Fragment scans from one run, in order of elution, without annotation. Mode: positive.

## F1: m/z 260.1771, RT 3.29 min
175.0631  100
159.0685  81
146.0632  21
186.0941  20
147.0685  16
188.0767  14
172.0769  13
176.0719  8
173.0807  8
158.0645  7
163.0643  7
161.0521  6
196.0837  6
212.1125  6
130.0639  6
144.0451  6
224.0978  5
120.0437  5
243.1595  5
189.0744  4
162.0561  4
200.0846  4
160.0748  4
187.0595  4
184.0814  4
258.1487  3
230.1299  3
174.0606  3
177.0755  3

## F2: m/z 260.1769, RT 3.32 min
175.0644  100
159.0689  22
172.0744  16
147.0704  13
186.0897  13
198.0915  11
188.0737  9
146.0624  7
158.0618  7
144.0466  7
207.0593  5
176.0645  5
162.0522  4
184.0750  4
173.0830  4
258.1512  4
167.0767  4
200.1075  4
128.0620  4
163.0561  4
170.0558  4
189.0737  4
130.0637  4
160.0703  3
171.0630  3
202.0819  3
215.1248  3
140.1415  3
170.9546  3
188.1856  3
123.1194  2
185.0944  2
214.1230  2
242.1465  2

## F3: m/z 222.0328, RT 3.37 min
179.0616  100
207.0578  73
153.0408  16
152.0522  14
197.0689  13
170.0585  8
128.0473  5
209.0170  5
178.9799  4
176.0333  3

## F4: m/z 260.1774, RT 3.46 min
175.0632  100
159.0681  54
147.0654  30
176.0670  28
146.0623  22
188.0718  21
189.0754  17
186.0869  17
162.0578  16
172.0737  16
160.0709  11
258.1416  9
158.0608  8
145.0550  7
190.0899  7
187.0588  6
132.0445  4
202.0901  4
148.0672  4
104.0481  4
119.0720  4
131.0722  4
144.0421  4
153.8459  4
174.0513  4
227.1219  4
130.0644  3
173.0804  3
200.1016  3
133.0459  3
171.0706  2
183.0701  2
244.1631  2

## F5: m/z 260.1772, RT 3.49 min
175.0639  100
159.0673  33
188.0725  28
147.0692  27
172.0761  14
162.0546  12
146.0621  10
160.0671  7
186.0652  7
189.0784  6
163.0616  5
176.0636  5
243.1492  5
214.1163  4
130.0598  4
174.0662  4
258.1570  4
106.0671  3
148.0709  3
158.0549  3
102.0492  3
203.0822  3
164.0586  3
174.9950  3
202.0908  3
129.0520  2
173.0808  2
94.0669  2
154.0758  2
190.0877  2
145.0504  2
228.1421  2
242.1564  2

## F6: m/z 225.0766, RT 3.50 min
179.0609  100
207.0578  39
180.0652  18
152.0446  11
103.9185  6
208.0571  6
159.0682  5
206.0241  5
209.0542  4
217.0736  4
198.0766  4
181.0583  4
197.0705  4

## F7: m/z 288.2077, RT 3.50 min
270.1855  100
172.0745  65
286.1817  60
198.0895  43
271.1892  38
159.0710  34
160.0746  30
146.0601  27
186.0580  26
161.0842  23
174.0590  19
256.1903  19
184.0791  19
200.0933  19
173.0779  17
241.1457  16
212.1064  16
226.1632  16
201.1044  15
202.0818  15
214.1163  15
240.1372  14
176.0717  13
269.2164  13
268.1716  12
187.1029  11
227.1227  11
110.0756  10
175.0625  10

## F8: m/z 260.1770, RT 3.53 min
175.0652  100
159.0706  63
188.0749  29
147.0659  28
176.0683  27
146.0612  24
162.0541  23
186.0858  19
172.0820  10
130.0639  9
189.0811  9
190.0796  9
158.0620  8
200.0761  8
173.0869  7
258.1507  7
118.0697  7
160.0723  6
221.0081  4
198.0832  4
148.0695  4
187.0780  4
214.1185  4
120.0417  4
145.0470  4
197.1030  3
129.0670  3
163.0566  3
216.0989  3
154.0605  3
199.0974  3
93.0562  3
144.0440  3
104.0528  3
177.0845  3
202.0826  2

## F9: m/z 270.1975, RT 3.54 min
172.0786  100
199.0946  53
159.0656  51
185.0868  43
162.0490  25
184.0770  23
183.0692  22
130.0650  21
160.0753  19
181.1191  18
138.9749  17
175.0463  17
240.1480  14
202.1097  13

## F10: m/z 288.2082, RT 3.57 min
270.1903  100
159.0677  74
186.0905  71
286.1852  68
184.0742  50
271.1867  39
188.0692  36
198.0858  31
212.1069  26
185.0861  22
143.0922  19
161.0785  17
160.0802  16
147.0689  15
146.0619  14
162.0487  14
182.0980  14
183.0747  14
199.0979  14
158.0612  14
268.1608  14
156.0843  13
202.1004  13
195.0945  12
172.0819  12
210.0974  10
272.1802  10
154.0682  10
259.1478  10
174.0816  10
200.1028  9
226.1254  9
175.0600  8

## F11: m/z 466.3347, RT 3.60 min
337.2513  100
412.2813  83
319.2404  53
227.1493  41
199.1468  33
413.2900  28
158.0813  28
223.1473  26
201.1607  20
237.1672  20
320.2409  19
213.1622  19
209.1369  17
338.2574  16
159.1183  15
215.1756  14
206.1161  12
185.1379  12
228.1470  12
243.1745  12
211.1446  11
293.2361  11
147.1205  11
169.1016  11
145.1021  10
183.1143  10
254.2033  10
249.1698  9
294.2338  9
77.0393  8
239.1708  8
95.0837  8
187.1469  8
119.0867  8
310.2558  8
311.1546  8

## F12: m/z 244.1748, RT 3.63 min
159.0701  100
175.0607  55
146.0612  47
147.0689  32
184.0759  29
162.0568  22
172.0726  18
158.0596  18
187.0685  14
242.1579  13
168.0555  13
144.0469  12
120.0834  11
91.0503  10
200.1118  10
198.0883  10
93.0622  10
185.0808  9
177.0672  9
98.0587  9
201.0778  9
133.0580  8
131.0657  8
186.0878  8
188.0723  8
174.0521  7

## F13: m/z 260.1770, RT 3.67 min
175.0638  100
159.0695  56
188.0716  28
186.0888  19
147.0685  17
176.0700  15
162.0575  12
198.0910  12
158.0614  11
146.0625  9
189.0749  8
133.0558  6
174.0549  6
172.0757  6
258.1507  5
144.0419  5
200.1077  5
160.0708  5
184.0738  4
183.0709  4
187.0576  3
212.1066  3
145.0558  2
185.0818  2
161.0520  2
163.0592  2
170.0558  2
214.1164  2

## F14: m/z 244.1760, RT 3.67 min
159.0697  100
242.1552  39
175.0630  30
172.0816  29
185.0858  16
186.0930  14
146.0568  13
173.0803  13
160.0717  11
184.0765  10
144.0466  10
147.0649  10
210.0785  7
156.0362  7
130.0711  6
169.0764  6
217.1582  6
158.1051  6
174.0604  5
117.0573  5
157.9849  5
188.0720  5
187.1030  4
131.0728  4
162.0606  4

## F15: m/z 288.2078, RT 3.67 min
270.1842  100
286.1853  89
175.0605  64
184.0780  58
159.0713  43
198.0926  32
160.0824  21
200.0754  19
158.0595  19
271.1820  16
202.0910  16
241.1459  15
185.0858  13
189.0686  13
226.1058  12
251.1553  12
240.1275  12
188.0663  12
186.0547  11
199.0970  11
176.0676  10
245.1412  9
116.0664  8
271.1023  8
173.0820  7
147.0764  7
244.1542  7
132.0817  6
195.9319  6
272.1674  4

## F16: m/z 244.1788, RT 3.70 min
159.0690  100
172.0762  30
184.0756  22
160.0696  13
146.0597  10
242.1550  9
186.0888  8
168.0815  8
175.0609  7
158.0596  6
147.0656  5
173.0898  4
173.0022  4
157.0806  4
185.0802  4
188.0683  4
162.0562  3
202.1268  3
163.0594  3
174.0593  3
201.0680  3
130.0705  3
213.1006  3
161.0840  3
226.0383  3
198.9677  3
218.0699  3
89.0361  2
176.0672  2
187.0751  2

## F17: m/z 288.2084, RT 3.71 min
286.1826  100
159.0689  81
175.0605  56
188.0722  44
172.0778  35
270.1944  30
162.0591  29
185.0822  27
132.0448  21
184.0817  21
199.0936  20
174.0553  19
173.0839  18
176.0616  18
161.0759  14
198.0915  13
156.0491  12
146.0618  12
160.0700  12
203.0885  11
210.0781  11
209.2014  9
212.1154  9
178.0348  9
180.0817  9
187.0503  9
147.0657  9
183.0656  9
186.0920  9
260.1945  9
271.1914  8
130.0602  8
158.0554  8
189.0759  8
226.1341  8
250.7308  8

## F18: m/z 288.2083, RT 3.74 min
159.0688  100
286.1820  92
270.1871  74
175.0649  70
172.0770  60
158.0588  60
198.0914  46
186.0659  42
184.0780  39
162.0545  36
200.1037  31
199.0957  22
160.0719  20
271.1837  17
268.1771  17
176.0713  16
171.0626  14
147.0808  12
269.1741  12
120.0479  12
173.0892  12
266.0772  11
273.1625  11
146.0574  11
70.0769  11
117.0708  10
189.0781  10
216.0602  10
132.0887  9
202.0814  8
224.1066  8
228.1758  8
256.1898  8
258.7364  7
170.0970  7
187.0938  7

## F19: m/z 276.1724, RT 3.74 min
274.1793  100
175.0631  38
146.0567  35
147.0683  19
188.0706  18
202.0874  12
155.0660  11
176.0688  10
177.0665  9
258.1523  8
144.0450  8
173.0775  8
105.0453  8
160.0340  8
186.0839  8
133.0501  7
134.0666  7
189.0832  7
256.9658  7
273.2046  6
131.0725  5
174.0684  5
274.0343  4

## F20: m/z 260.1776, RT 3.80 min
159.0689  100
175.0642  92
186.0905  40
162.0557  29
172.0763  26
188.0727  19
147.0691  18
158.0610  16
144.0472  12
160.0717  12
176.0674  12
146.0605  11
189.0802  6
173.0811  6
200.1079  6
198.0918  5
258.1512  5
130.0662  5
163.0603  4
174.0798  4
184.0768  3
187.0897  3
185.0825  3
214.1267  3
242.1563  3
133.0521  3
120.0441  3
116.0520  3
177.0747  2
161.0693  2

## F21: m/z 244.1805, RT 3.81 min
159.0677  100
172.0772  42
175.0642  14
184.0764  11
186.0825  11
160.0718  8
173.0809  7
169.0349  6
242.1645  6
174.0687  5
130.0713  4
161.0470  4
119.0725  4
158.0569  4
162.0483  4
129.0520  4
144.0465  4
176.0759  4
185.0856  3
213.0822  3
188.0718  3
212.0693  3
187.0863  3

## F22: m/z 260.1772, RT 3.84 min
159.0689  100
175.0638  72
186.0911  37
162.0558  31
172.0762  20
188.0714  17
147.0679  15
176.0672  14
158.0604  12
160.0714  11
146.0614  9
200.1036  7
173.0845  7
258.1526  6
144.0432  5
187.0963  5
198.0946  5
130.0686  5
174.0548  4
163.0592  4
148.0719  3
184.0771  3
189.0798  3
120.0466  3
214.1233  3
202.0865  2
170.0666  2

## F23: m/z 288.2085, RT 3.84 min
270.1847  100
159.0692  74
286.1809  34
160.0722  20
172.0755  19
198.0901  17
271.1911  16
184.0759  12
175.0640  10
226.1238  9
162.0569  8
188.0665  7
199.0991  7
185.0810  6
174.0563  5
173.0833  5
158.0616  4
186.0827  4
135.0503  4
176.0639  4
143.0692  4
118.0663  3
154.0601  3
189.0819  3
212.1104  3
182.1236  3
198.0163  3
167.0768  3
212.0231  3
170.0975  3
245.0715  3
144.0467  3
228.1038  3
130.0665  2
131.0437  2
190.0879  2

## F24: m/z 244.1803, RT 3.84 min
159.0704  100
175.0659  36
172.0771  36
184.0760  33
242.1556  31
160.0705  29
185.0833  24
188.0721  14
147.0665  13
173.0827  12
186.0857  11
198.1029  7
200.0755  7
47.9834  7
161.0683  6
176.0676  5
180.0736  5
177.0416  5
104.0486  5
120.0553  5
154.0680  5
158.0537  4
187.0770  4
213.0732  4
117.0573  4
189.0611  4
167.0768  4
199.1030  3

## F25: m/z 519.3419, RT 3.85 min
260.1663  100
261.1730  14
258.1498  13
341.1907  8
162.0580  6
250.1766  6
251.0949  6
144.0314  5
86.0960  5
160.0710  5
262.1694  5
159.0684  5
231.1753  4
146.0656  4
244.1842  4

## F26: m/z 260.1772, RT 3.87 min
159.0689  100
175.0642  98
186.0900  39
162.0563  23
188.0707  22
172.0762  22
147.0677  18
176.0679  17
158.0609  15
146.0616  14
184.0757  14
258.1541  12
198.0925  9
160.0716  9
130.0664  7
144.0467  6
189.0779  6
187.0933  5
173.0801  4
242.1557  4
212.1075  4
200.1040  3
214.1176  3
174.0575  3
183.0657  3
185.0808  3
148.0729  2
145.0526  2
199.0947  2

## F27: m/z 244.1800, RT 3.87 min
159.0679  100
184.0743  28
172.0797  16
242.1535  15
175.0671  10
146.0575  7
185.0842  6
160.0750  5
186.0875  5
168.0885  4
173.0840  4
132.0742  3
147.0684  3
176.0672  3
170.0638  3
199.0995  3
111.1278  3
198.0876  3
216.1071  3
161.0828  2
188.0758  2
174.0553  2

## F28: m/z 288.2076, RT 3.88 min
159.0690  100
286.1803  76
175.0649  59
186.0894  51
198.0919  50
270.1878  39
184.0769  39
185.0838  31
188.0738  24
158.0604  23
172.0786  22
147.0690  20
268.1738  17
145.0544  17
163.0558  15
176.0706  14
199.0970  14
244.1139  14
203.0976  13
174.0551  11
271.1858  11
132.0449  11
177.0784  11
183.0706  10
173.0875  10
189.0715  10
77.0390  9
162.0572  9
204.0980  9
146.0652  9
200.1111  9
156.0797  8
155.0820  8
230.1100  7
201.0770  7
243.1589  7

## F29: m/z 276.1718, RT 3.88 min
274.1823  100
175.0631  84
273.2041  33
202.0848  32
133.0502  18
159.0600  17
147.0625  16
188.0841  15
172.0729  14
176.0634  14
141.0557  13
191.0609  12
118.0660  11
174.0654  11
186.0924  11
216.0978  11
161.0759  10
230.1150  10
116.9743  10
178.0518  9
146.0608  9
200.1028  9
214.1253  9
259.1674  9
131.0720  8
189.0736  8
215.1244  8
198.0965  7
162.0562  7
160.0477  5

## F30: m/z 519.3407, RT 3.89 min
260.1639  100
258.1505  30
261.1660  14
331.2444  5
175.0622  5
159.0680  4
259.1468  4
121.0487  4
245.1707  4
307.9910  4
262.1707  4
455.0631  4
100.0438  3
200.1021  3
456.0018  3
303.1666  3

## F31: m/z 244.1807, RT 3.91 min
159.0694  100
242.1550  48
184.0770  39
172.0768  39
185.0826  26
160.0727  13
175.0622  10
186.0841  8
158.0636  7
173.0767  6
168.0802  6
145.0503  5
130.0646  5
162.0563  4
169.0806  4
120.0450  4
199.1053  3
188.0642  3
183.0644  3
133.0429  3
146.0576  3
98.0584  2
176.0673  2
104.0614  2
174.0775  2

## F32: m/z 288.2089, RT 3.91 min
286.1823  100
175.0632  94
159.0669  62
198.0883  44
186.0604  37
176.0689  26
184.0780  26
183.0721  22
162.0558  22
158.0624  18
185.0812  18
188.0689  16
270.1818  16
174.0572  15
173.0861  13
160.0748  12
189.0756  12
172.0775  12
212.1063  10
120.0481  9
242.1623  9
154.8361  9
226.0863  8
211.1605  8
214.1161  8
203.0886  7
240.1332  7
104.0484  7
130.0548  7
197.0753  7
145.0503  7
164.8840  7
196.0744  7
199.0890  7
210.0874  7
218.2018  7

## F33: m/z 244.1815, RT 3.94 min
159.0686  100
172.0762  33
184.0755  11
160.0719  11
173.0813  8
242.1542  6
185.0804  5
158.0600  4
130.0659  4
186.0625  3

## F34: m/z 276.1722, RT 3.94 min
274.1789  100
175.0637  65
188.0727  32
176.0610  19
159.0681  17
144.0464  17
160.0690  15
273.2049  13
203.0886  13
147.0734  11
202.0923  11
162.0656  10
189.0755  10
179.1080  9
191.0562  8
178.0519  8
215.0778  8
146.0799  7
231.0973  6
258.1833  6
245.1608  5
174.0602  5
200.1083  5
132.0376  4
273.8544  3

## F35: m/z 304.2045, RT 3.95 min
286.1802  100
176.0700  18
287.1896  16
146.0576  15
159.0705  12
288.1872  12
175.0555  11
158.0622  10
212.1084  10
160.0745  9
86.0131  9
184.0782  9
198.0934  9
302.1767  9
162.0563  9
174.0571  8
185.0942  7
130.0675  6
186.0753  6
144.0311  5
177.0751  5
240.1666  5
156.0439  5
284.1854  5
173.0526  4
268.1714  4
106.0670  4
255.1709  4
200.0846  3
183.0588  3

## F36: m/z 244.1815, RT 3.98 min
159.0672  100
172.0776  24
160.0688  23
173.0807  10
186.0593  5
242.1463  2

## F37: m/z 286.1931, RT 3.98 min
159.0673  100
175.0602  53
198.0926  43
184.0756  39
172.0774  32
186.0853  30
160.0741  28
162.0543  26
202.0831  24
185.0837  18
188.0659  17
146.0629  14
158.0610  12
268.1650  12
240.1371  11
187.0679  10
284.1945  10
183.0673  9
171.0712  9
201.0808  7
182.0889  7
254.1612  7
213.1154  7
132.0376  6
163.1454  6
144.0419  6
190.0876  5
156.0440  5
226.1343  5
119.0724  5
200.0737  5
120.0411  5
142.0720  5
228.1211  5
241.1456  5
174.0434  4

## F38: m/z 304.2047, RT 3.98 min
286.1810  100
198.0919  27
159.0700  19
287.1864  17
175.0644  12
174.0552  11
226.1231  11
184.0787  9
162.0563  9
176.0682  9
186.0580  8
146.0586  7
171.0628  6
177.0752  6
199.0991  6
302.1745  6
158.0613  6
144.0388  6
230.1198  6
268.1714  5
130.0603  5
205.0645  5
147.0644  5
140.0508  5
187.0853  5
145.1117  5
160.0765  5
116.0456  4
129.0736  4
132.0450  4
172.0762  4
102.0942  4
104.0419  4
200.0983  4
212.1156  4
109.0548  4

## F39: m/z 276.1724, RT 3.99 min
175.0636  100
274.1815  64
202.0816  23
146.0611  17
273.2046  16
188.0732  15
172.0792  10
189.0792  9
173.0778  8
174.0528  8
159.0681  7
161.0696  6
208.0692  5
200.1029  5
211.1513  5
130.0530  4
132.0816  4
158.0568  4
147.0607  4
178.0519  4
242.1661  4
186.0928  4
176.0718  3

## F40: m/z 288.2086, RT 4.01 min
286.1807  100
175.0622  86
159.0683  81
162.0559  45
184.0740  43
158.0630  41
198.0918  40
183.0750  31
186.0876  28
185.0843  26
188.0711  22
240.1399  18
202.0850  14
172.0748  13
226.1256  13
121.1053  13
146.0580  13
176.0664  10
143.0923  10
174.0601  10
144.0446  9
199.0982  9
187.0664  8
160.0794  8
118.0665  8
214.1169  8
189.0735  7
133.0948  7
173.0784  7
191.0527  6
196.0840  6
170.0645  5
180.0910  5
200.0759  5
216.1080  5
224.1076  5

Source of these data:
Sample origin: Pseudomonas aeruginosa
Acquired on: microTOF LC
Sample: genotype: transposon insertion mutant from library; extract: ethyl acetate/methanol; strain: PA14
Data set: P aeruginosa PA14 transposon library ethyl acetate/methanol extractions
